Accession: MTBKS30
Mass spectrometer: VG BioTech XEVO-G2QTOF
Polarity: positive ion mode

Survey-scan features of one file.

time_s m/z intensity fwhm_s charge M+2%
57 115.038 7.6e2 6 - -
57 186.076 7.4e2 4 - -
57 396.036 6.0e2 10 - -
57 111.043 5.9e2 7 - -
57 368.153 5.8e2 3 - -
57 259.081 5.6e2 8 - -
57 129.056 5.4e2 8 - -
57 466.194 4.5e2 3 - -
57 69.033 4.4e2 4 - -
57 344.131 4.3e2 8 - -
57 183.086 4.3e2 5 - -
57 705.186 4.0e2 3 - -
57 70.065 3.4e2 6 - -
57 365.085 3.3e2 5 - -
57 158.116 2.9e2 5 - -
57 165.074 2.4e2 10 - -
57 420.198 2.1e2 5 - -
57 171.030 1.8e2 10 - -
57 164.090 1.7e2 8 - -
58 215.139 7.2e2 4 - -
58 382.170 6.7e2 7 - -
58 174.076 4.8e2 4 - -
58 224.108 4.5e2 4 - -
58 177.037 3.0e2 5 - -
58 154.085 2.9e2 4 - -
58 234.098 2.6e2 6 - -
58 101.059 2.6e2 4 - -
58 308.130 2.3e2 6 - -
58 98.982 2.3e2 12 - -
58 273.079 2.3e2 7 - -
58 333.085 2.0e2 8 - -
58 189.055 1.6e2 9 - -
59 241.076 6.9e2 5 - -
59 405.006 3.5e2 10 - -
59 361.049 3.3e2 7 - -
59 130.123 3.2e2 7 - -
60 220.120 2.8e2 5 - -
60 338.099 2.0e2 8 - -
60 183.053 1.5e2 7 - -
61 302.067 7.1e2 6 - -
61 307.078 4.5e2 9 - -
61 203.055 2.5e2 10 - -
61 463.055 2.3e2 3 - -
61 228.124 1.9e2 5 - -
61 193.067 1.8e2 5 - -
63 232.153 2.0e2 6 - -
63 396.163 1.2e2 10 - -
64 352.140 1.8e2 2 - -
64 186.078 1.9e2 5 - -
64 275.057 1.3e2 7 - -
65 361.055 2.5e2 13 - -
65 179.051 2.1e2 7 - -
65 309.088 3.3e2 6 - -
65 366.022 3.1e2 5 - -
65 277.036 3.0e2 13 - -
65 101.023 2.7e2 3 - -
65 205.950 2.8e2 4 - -
65 229.152 2.2e2 5 - -
65 226.069 1.7e2 3 - -
65 264.017 1.3e2 4 - -
65 261.032 1.3e2 5 - -
65 295.105 1.2e2 2 - -
66 495.015 1.6e2 3 - -
66 172.097 1.5e2 10 - -
66 114.055 1.3e2 4 - -
66 259.127 1.5e2 5 - -
66 203.042 1.2e2 3 - -
67 129.017 3.6e2 4 - -
67 202.068 2.4e2 3 - -
67 309.099 2.6e2 4 - -
67 310.090 2.2e2 7 - -
67 256.127 2.1e2 3 - -
67 241.071 1.9e2 5 - -
67 346.047 1.3e2 4 - -
67 259.134 1.2e2 3 - -
67 206.056 1.1e2 2 - -
68 229.156 1.5e2 2 - -
68 128.950 3.8e2 3 - -
68 307.082 2.4e2 2 - -
68 277.972 2.2e2 4 - -
68 405.014 1.9e2 10 - -
68 218.101 1.8e2 2 - -
68 134.045 1.4e2 6 - -
68 259.960 1.3e2 5 - -
68 174.113 1.2e2 2 - -
68 113.963 1.7e2 6 - -
68 396.033 1.6e2 6 - -
68 264.022 1.2e2 2 - -
68 215.137 1.2e2 1 - -
69 141.959 5.6e2 3 - -
69 309.095 4.0e2 2 - -
69 157.010 2.9e2 2 - -
69 179.048 3.2e2 6 - -
69 143.038 2.0e2 3 - -
69 228.118 1.9e2 2 - -
69 172.056 1.7e2 1 - -
69 233.979 1.4e2 4 - -
70 148.057 2.5e2 4 - -
70 351.078 2.2e2 2 - -
70 232.114 1.7e2 1 - -
70 275.999 1.2e2 1 - -
70 367.102 1.6e2 3 - -
70 152.058 1.6e2 2 - -
70 308.131 3.5e2 4 - -
70 72.080 2.9e2 3 - -
70 174.076 2.8e2 3 - -
70 143.123 1.8e2 6 - -
70 163.060 1.1e2 6 - -
71 263.052 3.7e2 3 - -
71 225.095 1.5e2 3 - -
71 275.994 1.2e2 3 - -
71 210.924 1.3e2 4 - -
72 307.102 1.4e2 2 - -
73 84.045 3.2e2 2 - -
73 344.095 2.3e2 3 - -
73 356.154 1.6e2 3 - -
73 365.084 1.5e2 4 - -
73 228.124 1.5e2 3 - -
73 97.026 1.2e2 6 - -
73 160.107 1.2e2 4 - -
73 256.126 1.1e2 4 - -
73 124.039 7.1e2 4 - -
73 246.101 4.0e2 4 - -
73 148.057 2.1e2 4 - -
73 257.085 1.7e2 4 - -
73 134.044 1.6e2 3 - -
73 186.953 1.5e2 4 - -
73 351.062 1.4e2 3 - -
73 143.958 1.3e2 2 - -
73 193.920 1.2e2 4 - -
73 344.087 3.1e2 3 - -
73 335.076 3.1e2 2 - -
73 309.100 2.2e2 1 - -
73 179.050 2.0e2 5 - -
73 197.048 1.2e2 4 - -
73 215.140 6.1e2 4 - -
73 141.958 6.1e2 8 - -
73 152.056 5.9e2 3 1 -
74 251.074 2.2e2 8 - -
74 110.008 2.0e2 9 - -
74 130.086 1.7e2 3 - -
74 179.983 1.4e2 1 - -
74 128.947 2.7e2 2 - -
74 251.066 2.0e2 3 - -
74 351.070 1.6e2 4 - -
74 130.049 1.5e2 5 - -
74 302.057 1.5e2 3 - -
74 193.925 1.4e2 2 - -
74 383.079 1.4e2 2 - -
74 188.094 1.4e2 5 - -
74 158.961 7.3e2 5 - -
74 256.084 4.7e2 2 - -
74 113.963 2.6e2 2 - -
74 182.984 1.2e2 3 - -
74 241.155 1.2e2 2 - -
74 145.963 1.2e2 1 - -
75 202.951 5.2e2 10 - -
75 217.949 1.6e2 2 - -
75 171.028 1.5e2 3 - -
75 219.098 1.3e2 3 - -
75 263.019 5.6e2 2 1 -
75 130.966 4.6e2 4 - -
75 101.023 3.0e2 3 - -
75 135.947 1.9e2 2 - -
75 130.086 1.6e2 4 - -
75 338.099 1.2e2 2 - -
76 277.031 2.9e2 4 - -
76 162.077 2.9e2 6 - -
76 344.090 4.2e2 2 - -
76 157.008 2.2e2 3 - -
76 101.059 1.8e2 3 - -
76 382.088 1.3e2 2 - -
76 109.030 1.1e2 3 - -
76 115.039 2.4e2 8 - -
76 143.038 1.4e2 2 - -
77 160.058 6.0e2 3 1 -
77 285.122 1.8e2 4 - -
77 295.104 1.7e2 2 - -
77 101.025 1.7e2 2 - -
77 97.029 1.5e2 3 - -
77 645.162 3.8e2 2 - -
77 352.049 3.3e2 2 - -
77 246.098 3.1e2 3 - -
77 353.169 2.1e2 2 - -
77 607.207 1.7e2 2 - -
77 646.175 1.5e2 4 - -
77 129.023 1.4e2 2 - -
77 353.056 1.3e2 2 - -
77 135.063 1.3e2 2 - -
77 203.050 1.2e2 4 - -
77 172.059 4.0e2 2 - -
77 166.086 3.3e2 3 - -
77 160.100 2.5e2 3 - -
77 85.029 2.3e2 8 - -
77 153.076 2.3e2 1 - -
77 133.051 1.9e2 4 - -
77 377.052 1.9e2 3 - -
77 365.084 1.8e2 2 - -
77 322.035 1.8e2 4 - -
77 607.223 1.6e2 2 - -
77 645.179 1.4e2 4 - -
78 177.038 2.2e2 7 - -
78 350.024 2.0e2 7 - -
78 350.139 1.5e2 6 - -
78 162.022 1.4e2 3 - -
78 150.056 3.9e2 6 - -
78 307.074 3.1e2 9 - -
78 220.118 3.1e2 8 - -
78 240.110 2.0e2 3 - -
78 380.155 1.5e2 8 - -
78 168.064 1.3e2 8 - -
78 202.074 1.3e2 3 - -
78 141.021 1.2e2 7 - -
79 343.112 5.7e2 7 - -
79 540.193 1.7e2 6 - -
80 100.039 6.3e2 6 - -
80 117.055 2.1e2 7 - -
80 182.078 1.6e2 8 - -
80 206.099 1.3e2 7 - -
80 134.044 1.2e2 7 - -
80 226.069 5.5e2 6 - -
80 442.165 3.8e2 5 - -
80 263.100 2.4e2 5 - -
80 241.074 2.4e2 8 - -
80 99.043 1.3e2 14 - -
80 116.071 1.3e2 15 - -
82 442.153 5.7e2 6 - -
82 345.129 5.4e2 6 - -
82 344.131 3.6e2 6 - -
82 142.084 3.1e2 7 - -
82 291.945 1.6e2 6 - -
82 172.978 1.6e2 5 - -
82 342.178 1.5e2 7 - -
82 543.066 1.2e2 6 - -
82 130.024 1.2e2 6 - -
83 251.069 5.0e2 7 - -
83 277.032 2.9e2 6 - -
83 233.059 2.4e2 5 - -
83 145.051 2.0e2 7 - -
83 117.054 1.6e2 8 - -
83 148.057 1.5e2 10 - -
83 305.974 1.2e2 6 - -
83 342.165 1.1e2 5 - -
84 179.048 4.8e2 8 - -
84 233.983 2.3e2 8 - -
84 146.084 2.1e2 7 - -
84 181.051 1.7e2 8 - -
85 337.101 1.7e2 9 - -
85 303.073 1.3e2 4 - -
85 309.099 4.8e2 9 - -
85 130.123 2.6e2 8 - -
85 444.170 2.0e2 4 - -
85 323.976 1.4e2 3 - -
86 154.086 2.6e2 7 - -
86 275.053 2.0e2 3 - -
86 426.009 2.0e2 6 - -
86 137.058 3.8e2 4 - -
86 347.140 3.6e2 6 - -
86 382.017 3.4e2 8 - -
86 147.028 3.4e2 10 - -
86 116.068 1.9e2 5 - -
86 304.059 1.3e2 8 - -
86 98.983 1.3e2 7 - -
87 382.169 6.0e2 4 1 -
87 347.147 5.6e2 8 - -
87 102.055 3.8e2 7 - -
87 352.152 2.9e2 6 - -
87 287.979 1.4e2 6 - -
87 178.085 1.4e2 8 - -
87 130.019 1.3e2 8 - -
88 162.074 3.2e2 14 - -
88 198.146 2.7e2 6 - -
88 244.084 2.4e2 4 - -
88 101.060 2.2e2 6 - -
88 230.135 1.7e2 7 - -
88 113.964 1.6e2 7 - -
88 176.126 1.5e2 12 - -
88 544.074 1.3e2 7 - -
90 201.955 3.0e2 12 - -
90 256.130 2.1e2 5 - -
90 300.149 1.4e2 6 - -
90 352.145 1.4e2 9 - -
90 158.152 1.2e2 9 - -
90 157.014 6.2e2 13 - -
90 437.975 4.6e2 7 1 -
90 146.081 3.4e2 5 - -
90 175.026 3.1e2 6 - -
90 206.101 2.2e2 6 - -
90 395.065 1.2e2 7 - -
90 352.045 1.2e2 8 - -
91 111.007 5.8e2 5 - -
91 393.981 4.5e2 7 - -
91 291.957 4.0e2 5 - -
91 438.984 1.6e2 5 - -
91 664.110 1.5e2 5 - -
91 288.138 1.4e2 5 - -
91 230.990 3.7e2 10 - -
91 263.954 3.0e2 3 - -
91 128.020 1.2e2 13 - -
92 176.128 2.1e2 6 - -
92 130.963 1.8e2 7 - -
92 232.155 1.7e2 3 - -
92 123.058 1.6e2 5 - -
92 120.065 1.5e2 4 - -
92 288.145 2.3e2 7 - -
92 174.113 2.3e2 17 - -
92 158.119 1.3e2 6 - -
93 142.086 3.7e2 11 - -
93 277.066 2.3e2 8 - -
93 206.011 2.0e2 9 - -
93 332.558 1.4e2 3 - -
94 247.097 3.6e2 2 - -
94 302.073 3.2e2 4 - -
94 170.079 2.4e2 11 - -
94 166.076 1.7e2 3 - -
94 178.084 1.5e2 2 - -
95 146.082 4.8e2 5 - -
95 332.564 2.7e2 2 - -
95 346.121 2.2e2 3 - -
95 308.089 2.1e2 6 - -
95 147.024 1.4e2 6 - -
95 130.050 3.8e2 8 - -
95 184.061 1.7e2 8 - -
95 322.154 1.7e2 4 - -
95 148.058 4.0e2 2 - -
95 256.127 3.5e2 4 - -
95 346.136 1.4e2 8 - -
95 333.060 1.3e2 3 - -
95 198.143 1.3e2 5 - -
96 143.956 1.4e2 2 - -
96 202.955 2.7e2 4 - -
98 110.008 2.3e2 4 - -
98 381.208 1.2e2 4 - -
98 293.031 1.1e2 4 - -
98 344.090 5.9e2 6 - -
98 146.164 1.3e2 7 - -
99 141.958 6.9e2 13 - -
99 277.063 2.4e2 2 - -
99 193.050 1.4e2 5 - -
99 163.941 1.2e2 5 - -
100 344.095 5.2e2 2 - -
100 186.953 2.2e2 2 - -
100 144.127 1.8e2 3 - -
100 228.958 1.6e2 3 - -
100 162.075 1.3e2 5 - -
100 206.150 1.3e2 7 - -
100 332.133 6.0e2 4 - -
100 211.060 4.4e2 4 - -
100 202.948 3.4e2 2 - -
100 146.168 3.1e2 1 - -
100 142.101 1.5e2 6 - -
100 113.963 1.5e2 11 - -
100 97.029 1.4e2 5 - -
100 153.132 1.3e2 2 - -
100 381.069 1.3e2 3 - -
100 184.984 1.2e2 2 - -
100 345.095 1.5e2 3 - -
100 321.215 1.4e2 2 - -
100 360.139 1.3e2 8 - -
101 202.150 1.4e2 3 - -
101 292.022 2.7e2 2 - -
101 228.970 1.4e2 4 - -
101 130.122 1.2e2 6 - -
102 130.047 2.3e2 2 - -
102 130.053 1.9e2 2 - -
102 111.009 1.8e2 2 - -
102 116.071 1.7e2 2 - -
102 223.059 1.2e2 2 - -
102 97.031 1.3e2 4 - -
102 148.063 1.8e2 3 - -
102 332.563 1.3e2 2 - -
102 190.072 1.2e2 3 - -
103 158.004 1.9e2 3 - -
103 128.949 3.5e2 2 - -
103 111.080 1.9e2 7 - -
103 157.010 1.3e2 2 - -
103 109.028 1.3e2 6 - -
103 100.038 1.3e2 6 - -
103 189.038 1.3e2 5 - -
104 129.021 2.3e2 8 - -
104 144.126 2.2e2 2 - -
104 321.099 2.1e2 3 - -
104 277.066 7.1e2 5 - -
104 133.048 1.4e2 6 - -
104 188.091 5.3e2 7 - -
104 242.065 1.3e2 5 - -
104 259.077 1.3e2 4 - -
104 230.135 1.2e2 6 - -
105 145.049 4.8e2 2 - -
105 292.025 4.1e2 5 - -
105 278.124 3.3e2 12 - -
105 202.144 3.0e2 3 - -
105 232.154 2.8e2 6 - -
105 270.132 1.5e2 4 - -
105 148.058 1.1e2 9 - -
105 165.053 3.8e2 6 - -
105 85.028 2.7e2 3 - -
105 163.059 2.2e2 7 - -
105 97.027 2.0e2 6 - -
105 336.048 2.0e2 9 - -
